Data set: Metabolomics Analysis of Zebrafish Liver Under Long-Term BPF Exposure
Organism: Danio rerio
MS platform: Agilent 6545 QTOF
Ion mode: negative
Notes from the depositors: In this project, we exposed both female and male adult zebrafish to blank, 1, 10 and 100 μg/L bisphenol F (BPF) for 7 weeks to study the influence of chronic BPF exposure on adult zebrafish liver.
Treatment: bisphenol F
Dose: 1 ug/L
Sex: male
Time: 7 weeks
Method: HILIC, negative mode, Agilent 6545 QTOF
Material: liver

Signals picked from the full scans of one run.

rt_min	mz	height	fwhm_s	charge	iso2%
7.06	244.1	1.6e3	8	-	-
7.06	103.0	9.3e2	9	-	-
7.06	115.0	6.6e2	11	-	-
7.08	97.0	1.6e3	11	-	-
7.08	168.0	1.2e3	6	-	-
7.08	179.1	5.8e2	5	-	-
7.10	162.0	5.1e2	4	-	-
7.11	304.0	2.6e3	4	-	-
7.11	209.0	5.4e2	5	-	-
7.11	213.0	5.0e2	10	-	-
7.13	117.0	1.7e3	8	-	-
7.13	381.0	6.0e2	4	-	-
7.15	403.0	4.5e3	8	1	-
7.15	385.0	8.7e2	8	-	-
7.15	166.1	4.4e2	65	-	-
7.16	343.0	5.2e4	7	1	2
7.16	171.0	4.2e4	9	1	-
7.16	515.0	6.2e3	5	1	-
7.16	79.0	1.8e3	10	-	-
7.16	270.9	1.8e3	8	-	-
7.16	539.0	1.3e3	6	-	-
7.16	269.0	7.9e2	5	-	-
7.16	367.0	5.7e2	6	-	-
7.21	495.0	2.0e3	5	-	-
7.21	319.0	5.1e2	5	-	-
7.23	270.0	6.7e2	10	-	-
7.23	341.0	5.4e2	6	-	-
7.23	365.1	5.1e2	4	-	-
7.25	101.0	2.0e3	4	-	-
7.25	323.0	1.8e3	8	-	-
7.25	317.0	1.6e3	5	-	-
7.25	558.1	1.1e3	8	-	-
7.25	675.2	9.0e2	8	-	-
7.26	327.0	5.4e2	7	-	-
7.28	145.0	1.2e4	7	1	15
7.28	101.0	2.6e3	8	-	-
7.30	173.0	5.6e2	8	-	-
7.30	193.0	4.9e2	10	-	-
7.31	116.9	5.6e2	15	-	-
7.31	169.0	5.5e2	10	-	-
7.35	91.0	1.6e3	37	-	-
7.36	606.1	1.1e4	7	1	4
7.36	240.0	4.9e2	9	-	-
7.40	210.0	1.6e3	8	-	-
7.41	426.0	5.7e3	9	1	-
7.41	341.1	1.7e3	19	-	-
7.43	347.0	4.8e3	8	1	-
7.43	503.2	3.5e3	17	1	-
7.44	161.0	1.5e3	17	-	-
7.46	229.0	6.7e2	10	-	-
7.48	613.1	6.0e2	6	-	-
7.49	399.0	6.8e2	7	-	-
7.51	601.1	4.6e2	5	-	-
7.54	81.0	5.3e2	132	-	-
7.56	84.0	5.8e3	524	-	-
7.58	79.0	1.7e3	16	-	-
7.58	71.0	8.2e2	14	-	-
7.58	292.9	6.5e2	9	-	-
7.58	140.0	5.3e2	8	-	-
7.59	133.0	1.1e5	12	1	-
7.59	115.0	5.1e3	13	-	-
7.59	194.9	1.1e3	9	-	-
7.59	196.9	6.0e2	14	-	-
7.61	97.0	6.8e3	16	-	-
7.61	231.0	1.1e3	9	-	-
7.61	89.0	7.1e2	16	-	-
7.63	196.0	6.1e2	7	-	-
7.64	135.0	2.0e3	10	-	-
7.64	207.0	2.0e3	9	-	-
7.66	153.0	3.3e3	9	-	-
7.69	259.0	2.0e3	14	-	-
7.69	357.0	7.6e2	11	-	-
7.78	91.0	1.6e3	7	-	-
7.78	237.0	4.6e2	13	-	-
7.83	289.0	1.4e3	9	-	-
7.86	565.0	1.7e4	8	1	3
7.86	163.0	1.5e3	28	-	-
7.88	665.2	2.5e3	15	1	-
7.88	91.0	1.7e3	6	-	-
7.96	169.0	1.2e4	8	1	4
7.96	97.0	1.3e3	5	-	-
7.98	362.1	1.0e3	8	-	-
8.01	506.0	7.9e3	14	1	3
8.01	149.0	7.9e2	11	-	-
8.03	185.0	2.4e3	9	-	-
8.03	119.0	1.5e3	10	-	-
8.03	263.0	5.7e2	9	-	-
8.03	528.0	5.4e2	15	-	-
8.11	259.0	4.0e3	8	-	-
8.11	357.0	3.6e3	7	-	-
8.12	139.0	1.3e3	9	-	-
8.14	270.9	1.2e3	17	-	-
8.19	173.0	8.6e2	8	-	-
8.19	351.1	8.4e2	7	-	-
8.19	252.9	7.9e2	13	-	-
8.19	283.0	7.6e2	12	-	-
8.24	97.0	2.7e4	14	-	-
8.24	194.9	1.1e4	8	-	-
8.24	371.5	1.2e3	9	-	-
8.24	80.0	7.0e2	14	-	-
